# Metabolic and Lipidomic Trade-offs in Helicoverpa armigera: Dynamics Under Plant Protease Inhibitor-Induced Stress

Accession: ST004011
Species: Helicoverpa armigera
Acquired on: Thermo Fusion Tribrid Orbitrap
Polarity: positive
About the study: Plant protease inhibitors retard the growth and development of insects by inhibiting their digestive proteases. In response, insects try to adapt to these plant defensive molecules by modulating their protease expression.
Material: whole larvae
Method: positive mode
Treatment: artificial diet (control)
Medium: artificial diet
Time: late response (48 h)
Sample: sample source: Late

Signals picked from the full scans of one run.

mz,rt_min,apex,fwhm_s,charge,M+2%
374.3631,5.32,1.4e5,25,1,-
541.3676,5.35,5.7e5,13,1,6
411.3043,5.35,2.4e5,13,1,-
472.4366,5.35,1.2e5,15,1,-
299.2582,5.38,2.4e5,38,1,-
341.3051,5.38,1.3e5,42,1,-
579.3236,5.38,1.1e5,13,1,-
416.3738,5.38,7.6e4,16,-,-
323.2945,5.38,4.8e4,29,-,-
335.2558,5.41,4.3e5,20,1,-
452.3950,5.41,2.3e5,25,1,-
330.3004,5.41,1.6e5,29,1,-
340.3576,5.41,8.2e4,16,1,-
358.3318,5.41,7.6e4,24,-,-
565.3145,5.41,7.4e4,20,-,-
351.2299,5.41,5.0e4,13,-,-
472.4000,5.44,4.8e4,20,-,-
408.3687,5.47,1.3e5,18,1,-
419.2771,5.47,1.3e5,15,1,-
508.3402,5.47,1.3e5,38,1,-
566.8894,5.47,5.6e4,58,-,-
398.3744,5.47,4.9e4,15,-,-
392.2930,5.47,4.4e4,11,-,-
376.3188,5.50,5.2e5,20,1,-
643.2934,5.50,8.0e4,9,-,-
681.3983,5.50,5.9e4,9,-,-
314.3055,5.50,5.8e4,13,-,-
391.3421,5.50,5.5e4,27,-,-
455.3135,5.53,3.6e5,13,1,-
621.3113,5.53,2.4e5,15,1,-
450.3581,5.53,9.9e4,15,-,-
442.3893,5.53,8.8e4,20,1,-
355.2994,5.53,8.1e4,16,-,-
638.3379,5.53,5.8e4,15,1,-
427.3574,5.53,5.3e4,16,-,-
398.4359,5.53,5.2e4,16,-,-
354.3367,5.56,6.5e5,22,1,-
551.2120,5.56,1.0e5,16,1,-
622.4682,5.56,8.9e4,60,-,-
505.2065,5.56,7.4e4,18,-,-
676.4419,5.56,5.1e4,9,-,-
319.2995,5.56,4.5e4,20,-,-
683.5441,5.59,7.6e5,11,1,10
336.3262,5.59,3.5e5,20,1,-
483.2245,5.59,2.1e5,18,1,-
415.2370,5.59,2.0e5,26,1,-
745.5147,5.59,2.0e5,11,1,-
450.3921,5.59,1.9e5,13,1,-
369.2403,5.59,1.8e5,16,1,-
978.6291,5.59,7.8e4,16,1,-
716.4741,5.59,7.6e4,13,1,-
686.5744,5.59,5.0e4,15,-,-
284.8702,5.62,5.8e4,46,-,-
875.7904,5.62,4.3e4,15,-,-
709.5597,5.65,5.0e5,15,1,13
331.2844,5.65,3.8e5,18,1,-
468.3687,5.65,1.3e5,15,1,-
771.5304,5.65,8.3e4,11,1,-
262.8883,5.65,5.3e4,57,-,-
348.3110,5.65,4.9e4,16,-,-
281.2476,5.68,2.2e5,31,1,-
596.3800,5.68,1.6e5,13,1,-
457.4729,5.68,1.5e5,16,1,-
735.5755,5.68,1.0e5,16,1,-
490.3508,5.68,8.2e4,16,-,-
601.3352,5.68,7.3e4,15,1,-
876.8029,5.68,6.1e4,54,-,-
509.2402,5.68,5.9e4,29,-,-
354.3003,5.68,5.3e4,16,-,-
712.5900,5.68,4.3e4,11,-,-
295.2632,5.71,5.6e5,13,1,-
394.3317,5.71,4.0e5,16,1,-
263.2370,5.71,3.8e5,15,1,-
357.3000,5.71,1.7e5,29,1,-
554.4419,5.71,1.7e5,13,1,-
386.3266,5.71,1.2e5,15,-,-
355.2634,5.71,1.1e5,13,-,-
409.3466,5.71,7.5e4,17,-,-
411.3260,5.71,7.4e4,15,-,-
497.3629,5.71,6.7e4,13,-,-
874.7870,5.71,6.6e4,43,-,-
834.5874,5.71,6.4e4,29,1,-
303.2319,5.71,5.1e4,13,-,-
265.2526,5.71,4.8e4,27,-,-
287.2006,5.71,4.7e4,7,-,-
489.8165,5.71,4.4e4,166,-,-
560.4314,5.74,9.1e5,9,1,7
553.3294,5.74,4.1e5,17,1,-
225.1486,5.74,2.7e5,13,1,-
425.3416,5.74,2.6e5,13,1,-
373.3101,5.74,1.8e5,13,1,-
419.3311,5.74,1.5e5,15,1,-
515.3736,5.74,1.1e5,17,1,-
546.4157,5.74,1.0e5,9,-,-
485.3605,5.74,9.8e4,15,1,-
357.2789,5.74,8.9e4,13,-,-
343.2632,5.74,7.3e4,13,-,-
369.2789,5.74,6.9e4,13,-,-
341.2475,5.74,6.3e4,11,-,-
381.2790,5.74,5.9e4,17,-,-
327.2319,5.74,5.3e4,11,-,-
627.3252,5.74,4.8e4,7,-,-
275.2006,5.74,4.7e4,24,-,-
540.3644,5.74,4.5e4,9,-,-
289.2162,5.74,4.3e4,18,-,-
445.3678,5.77,1.9e5,13,1,-
353.3414,5.77,6.8e4,24,-,-
301.2164,5.77,4.7e4,15,-,-
329.2475,5.77,4.5e4,13,-,-
472.3792,5.77,4.2e4,9,-,-
559.3374,5.80,2.8e5,15,1,-
467.2794,5.80,1.6e5,15,1,-
609.4736,5.80,1.5e5,44,1,-
489.2615,5.80,1.1e5,15,1,-
319.1904,5.80,1.1e5,18,-,-
550.3129,5.80,8.9e4,26,-,-
311.1854,5.80,8.5e4,63,-,-
723.5527,5.80,7.5e4,13,-,-
812.5447,5.80,6.3e4,48,1,-
784.5485,5.80,5.6e4,18,-,-
832.5712,5.80,4.7e4,46,-,-
617.3458,5.80,4.7e4,7,-,-
559.4110,5.83,3.2e5,15,1,-
421.2541,5.83,3.1e5,18,1,-
642.4830,5.83,1.6e5,28,-,-
672.5266,5.83,1.5e5,128,-,-
643.4191,5.83,1.3e5,15,1,-
593.4786,5.83,1.3e5,41,1,-
416.3138,5.83,8.6e4,16,-,-
347.3157,5.83,7.5e4,39,-,-
639.4669,5.83,6.4e4,26,-,-
603.4259,5.83,5.2e4,24,-,-
475.3399,5.83,5.1e4,26,-,-
644.5104,5.83,4.7e4,35,-,-
804.6055,5.83,4.5e4,121,-,-
629.4394,5.87,9.5e5,33,1,-
645.4344,5.87,6.8e5,22,1,-
716.5528,5.87,1.1e5,128,-,-
547.3574,5.87,9.3e4,13,-,-
788.5064,5.87,5.0e4,11,-,-
560.3692,5.87,4.7e4,7,-,-
417.3364,5.87,4.4e4,46,-,-
1023.7637,5.90,6.3e5,11,1,27
541.3470,5.90,3.2e5,11,1,-
423.3491,5.90,2.2e5,15,1,-
231.2108,5.90,1.4e5,24,-,-
560.4427,5.90,1.3e5,15,1,-
544.3381,5.90,1.3e5,22,-,-
441.2528,5.90,1.2e5,24,1,-
395.2558,5.90,1.2e5,11,-,-
423.3379,5.90,8.9e4,11,-,-
245.2264,5.90,7.9e4,29,-,-
308.2948,5.90,7.7e4,15,-,-
1037.7428,5.90,7.5e4,9,-,-
441.3892,5.90,7.1e4,15,-,-
381.3150,5.90,6.3e4,15,-,-
661.4086,5.90,5.8e4,18,-,-
423.3883,5.90,5.3e4,15,-,-
623.4529,5.90,5.1e4,26,-,-
641.4824,5.93,8.1e5,35,-,-
257.2264,5.93,6.2e5,15,1,-
337.2891,5.93,4.8e5,15,1,25
465.3730,5.93,4.8e5,15,1,-
395.3675,5.93,4.4e5,13,1,-
271.2421,5.93,4.3e5,15,1,-
355.2996,5.93,4.1e5,15,1,-
341.2840,5.93,4.1e5,15,1,-
393.3516,5.93,3.5e5,15,1,-
283.2421,5.93,3.4e5,15,1,-
269.2264,5.93,3.4e5,15,1,-
411.3625,5.93,3.3e5,15,1,-
255.2108,5.93,3.2e5,15,1,-
365.3204,5.93,3.0e5,17,1,-
591.3639,5.93,2.8e5,17,1,-
633.4713,5.93,2.7e5,37,1,-
297.2578,5.93,2.6e5,15,1,-
323.2734,5.93,2.5e5,15,1,-
367.2998,5.93,2.3e5,15,1,-
295.2421,5.93,2.3e5,15,1,-
301.2526,5.93,2.1e5,15,1,-
313.2527,5.93,2.1e5,15,1,-
349.2891,5.93,2.0e5,15,1,-
353.3203,5.93,2.0e5,15,1,-
327.3047,5.93,2.0e5,17,1,-
299.2370,5.93,1.9e5,15,-,-
379.3361,5.93,1.8e5,15,1,-
327.2683,5.93,1.8e5,15,1,-
267.2108,5.93,1.6e5,15,-,-
275.2370,5.93,1.6e5,13,1,-
259.2421,5.93,1.5e5,17,-,-
329.2840,5.93,1.4e5,15,-,-
285.2214,5.93,1.3e5,13,-,-
315.2683,5.93,1.1e5,11,-,-
261.2214,5.93,1.0e5,15,-,-
656.4990,5.93,9.6e4,15,-,-
363.3050,5.93,9.4e4,17,-,-
458.3999,5.93,9.1e4,13,1,-
335.2734,5.93,9.0e4,13,-,-
253.1952,5.93,8.9e4,13,-,-
359.2946,5.93,8.8e4,15,-,-
313.2890,5.93,8.4e4,17,-,-
542.3219,5.93,8.2e4,17,-,-
359.3309,5.93,7.9e4,13,-,-
299.2734,5.93,6.7e4,13,-,-
271.2058,5.93,6.5e4,13,-,-
367.3572,5.93,6.4e4,13,-,-
500.4106,5.93,6.3e4,13,-,-
383.3311,5.93,6.2e4,28,-,-
367.3361,5.93,5.7e4,9,-,-
298.2741,5.93,5.6e4,24,-,-
508.3766,5.93,5.2e4,15,-,-
616.4612,5.93,5.0e4,28,-,-
435.3471,5.93,4.7e4,32,-,-
325.2891,5.96,6.4e5,15,1,-
447.2695,5.96,3.8e5,15,1,-
423.3455,5.96,2.6e5,15,1,-
341.3204,5.96,2.6e5,15,1,-
488.3115,5.96,2.4e5,13,-,-
281.2264,5.96,2.2e5,15,1,-
309.2577,5.96,2.1e5,15,1,-
311.2734,5.96,2.0e5,17,-,-
287.2370,5.96,2.0e5,15,-,-
532.4365,5.96,1.9e5,26,1,-
343.2997,5.96,1.6e5,15,1,-
339.3047,5.96,1.6e5,11,1,-
229.1952,5.96,1.6e5,15,-,-
259.2057,5.96,1.3e5,15,-,-
489.3148,5.96,1.3e5,22,-,-
243.2108,5.96,1.3e5,15,-,-
632.4590,5.96,1.2e5,43,-,-
353.2839,5.96,1.2e5,15,-,-
285.2578,5.96,1.1e5,13,-,-
227.1795,5.96,9.5e4,15,-,-
241.1952,5.96,9.1e4,15,-,-
392.3523,5.96,8.7e4,9,-,-
303.2894,5.96,8.5e4,19,-,-
300.2404,5.96,8.4e4,7,-,-
455.1696,5.96,8.3e4,20,-,-
357.3151,5.96,7.5e4,19,-,-
351.3047,5.96,7.5e4,9,-,-
381.3514,5.96,7.0e4,13,-,-
289.2527,5.96,6.5e4,11,-,-
649.4658,5.96,5.9e4,22,-,-
591.1447,5.96,5.8e4,28,-,-
291.2319,5.96,5.7e4,22,-,-
578.2810,5.96,5.0e4,17,-,-
877.8059,5.96,4.8e4,44,-,-
380.3164,5.96,4.4e4,15,-,-
559.4474,5.99,2.5e5,15,1,24
628.5004,5.99,1.6e5,150,-,-
667.4165,5.99,1.3e5,22,1,-
615.3874,5.99,1.2e5,13,1,-
510.2938,5.99,1.1e5,15,-,-
611.4894,5.99,8.9e4,33,1,-
647.4519,5.99,8.3e4,33,1,-
610.4321,5.99,7.8e4,11,-,-
489.3573,5.99,5.6e4,35,-,-
523.1578,5.99,5.2e4,28,-,-
560.4683,5.99,4.5e4,11,-,-
544.3637,6.02,3.9e5,15,1,-
527.3370,6.02,2.6e5,15,1,-
295.2268,6.02,2.6e5,52,1,-
277.2163,6.02,1.8e5,48,-,-
651.4215,6.02,1.6e5,32,-,-
534.4165,6.02,9.8e4,13,-,-
608.4612,6.02,8.9e4,44,-,-
549.3191,6.02,7.1e4,18,-,-
1141.2974,6.02,4.7e4,19,-,-
814.5216,6.02,4.6e4,21,-,-
463.3401,6.02,4.5e4,21,-,-
605.4781,6.02,4.5e4,13,-,-
733.6252,6.05,3.3e5,13,1,15
628.5155,6.05,1.4e5,35,1,-
642.4958,6.05,7.3e4,26,-,-
365.3053,6.05,6.0e4,11,-,-
579.4271,6.05,5.3e4,11,-,-
562.4835,6.08,7.7e5,13,1,9
468.3451,6.08,5.6e5,15,1,7
1008.6604,6.08,1.9e5,11,1,-
266.1727,6.08,1.2e5,15,-,-
423.3824,6.08,1.1e5,19,-,-
490.3272,6.08,1.1e5,11,-,-
1030.6424,6.08,8.8e4,11,1,-
406.2928,6.08,6.2e4,15,-,-
270.2428,6.08,6.1e4,10,-,-
271.2268,6.08,5.3e4,13,-,-
512.3091,6.08,4.8e4,13,-,-
368.3161,6.08,4.5e4,13,-,-
626.5016,6.11,2.4e5,55,1,-
362.3031,6.11,9.5e4,15,-,-
250.1778,6.11,5.8e4,13,-,-
730.4898,6.14,2.7e5,11,1,-
510.3922,6.14,2.1e5,15,1,-
735.4453,6.14,1.1e5,13,1,-
492.3452,6.14,1.0e5,19,1,-
414.3039,6.14,5.9e4,17,-,-
653.4382,6.14,5.4e4,33,1,-
541.4510,6.14,5.4e4,41,-,-
655.4531,6.14,5.3e4,33,-,-
532.3758,6.14,4.8e4,11,-,-
621.4732,6.14,4.4e4,44,-,-
538.3873,6.18,2.0e5,13,1,-
645.4136,6.18,6.7e4,37,-,-
652.4251,6.18,6.3e4,33,-,-
560.3693,6.18,4.8e4,11,-,-
615.4606,6.21,8.1e4,22,-,-
668.5105,6.21,6.2e4,41,-,-
423.2756,6.21,4.4e4,57,-,-
386.3995,6.24,1.3e5,13,1,-
652.5154,6.24,9.6e4,24,1,-
651.4949,6.24,4.2e4,37,-,-
409.4155,6.27,1.5e5,20,1,-
645.4708,6.27,7.3e4,46,-,-
555.3097,6.27,7.2e4,16,-,-
469.4731,6.27,4.7e4,16,-,-
398.4359,6.30,8.6e5,16,1,4
661.4664,6.30,7.4e4,24,1,-
382.3318,6.30,6.1e4,13,-,-
372.3474,6.33,1.8e5,15,1,-
394.3294,6.33,1.3e5,15,1,-
635.4875,6.33,1.0e5,19,1,-
836.5428,6.33,5.8e4,28,-,-
442.4257,6.36,7.9e4,27,1,-
411.3084,6.36,7.9e4,16,-,-
467.2796,6.36,7.8e4,16,-,-
595.4944,6.36,4.3e4,32,-,-
551.3713,6.39,1.9e5,13,1,-
546.4161,6.39,1.9e5,11,1,-
517.3676,6.39,1.6e5,11,1,-
403.3362,6.39,1.2e5,11,1,-
381.3154,6.39,9.3e4,11,-,-
310.3105,6.39,8.5e4,16,1,-
483.3450,6.39,7.8e4,11,1,-
574.4462,6.39,6.1e4,11,1,-
387.3042,6.39,6.0e4,11,-,-
439.3574,6.42,8.5e5,11,1,5
544.4366,6.42,8.3e5,11,1,-
537.3347,6.42,5.3e5,15,1,-
543.4162,6.42,4.4e5,13,1,-
409.3467,6.42,1.3e5,11,1,-
339.3048,6.42,1.0e5,11,-,-
530.4209,6.42,1.0e5,11,1,-
357.3153,6.42,9.4e4,11,1,-
353.2840,6.42,4.2e4,11,-,-
431.3845,6.45,2.9e5,13,1,-
518.3151,6.45,2.7e5,14,1,-
430.3641,6.45,2.5e5,13,1,-
424.2826,6.45,2.1e5,13,1,-
362.9265,6.45,9.9e4,75,-,-
362.3031,6.45,9.8e4,13,1,-
424.8970,6.45,8.2e4,58,-,-
340.3939,6.45,5.5e4,18,-,-
395.2770,6.45,5.1e4,14,-,-
954.6291,6.45,4.5e4,16,1,-
409.2927,6.48,2.4e5,16,1,-
455.3347,6.48,1.8e5,11,1,-
266.1727,6.48,1.1e5,11,-,-
624.8480,6.48,4.6e4,58,-,-
453.3302,6.51,7.9e4,13,1,-
686.4635,6.51,4.8e4,11,1,-
367.2820,6.51,4.8e4,13,-,-
492.8847,6.54,5.0e4,53,-,-
553.3659,6.57,3.6e5,11,1,-
560.4678,6.57,3.3e5,9,1,-
559.4474,6.57,2.3e5,11,1,-
430.9141,6.57,1.5e5,75,-,-
532.4366,6.57,1.5e5,14,-,-
515.4099,6.57,9.3e4,13,-,-
702.8645,6.57,4.8e4,44,-,-
543.3831,6.60,5.7e5,13,1,6
413.3198,6.60,2.3e5,13,1,-
581.3391,6.60,1.9e5,11,1,-
420.8854,6.60,7.9e4,101,-,-
556.8604,6.60,5.5e4,60,-,-
525.3728,6.60,5.2e4,13,-,-
342.3367,6.60,4.3e4,18,-,-
328.3211,6.63,3.4e5,14,1,-
325.3102,6.63,2.2e5,20,1,-
980.6450,6.63,7.9e4,66,1,-
621.4369,6.63,5.7e4,18,1,-
637.3061,6.63,5.4e4,13,1,-
412.4151,6.63,4.8e4,18,-,-
654.3328,6.63,4.7e4,25,-,-
347.2921,6.63,4.7e4,16,-,-
350.3029,6.63,4.6e4,18,-,-
334.3105,6.66,1.0e5,33,-,-
498.9016,6.66,9.4e4,72,-,-
566.8892,6.66,8.8e4,58,-,-
373.3079,6.66,7.6e4,13,1,-
488.8729,6.66,5.6e4,90,-,-
692.8355,6.66,4.4e4,58,-,-
423.4675,6.69,3.5e5,14,1,5
351.3259,6.69,2.5e5,14,1,-
226.9516,6.69,7.1e4,84,-,-
293.2476,6.69,5.4e4,29,-,-
634.8768,6.69,5.1e4,51,-,-
413.3893,6.75,6.7e4,22,1,-
363.3736,6.75,5.9e4,27,-,-
565.2936,6.75,4.8e4,16,-,-
572.3951,6.78,6.3e4,20,1,-
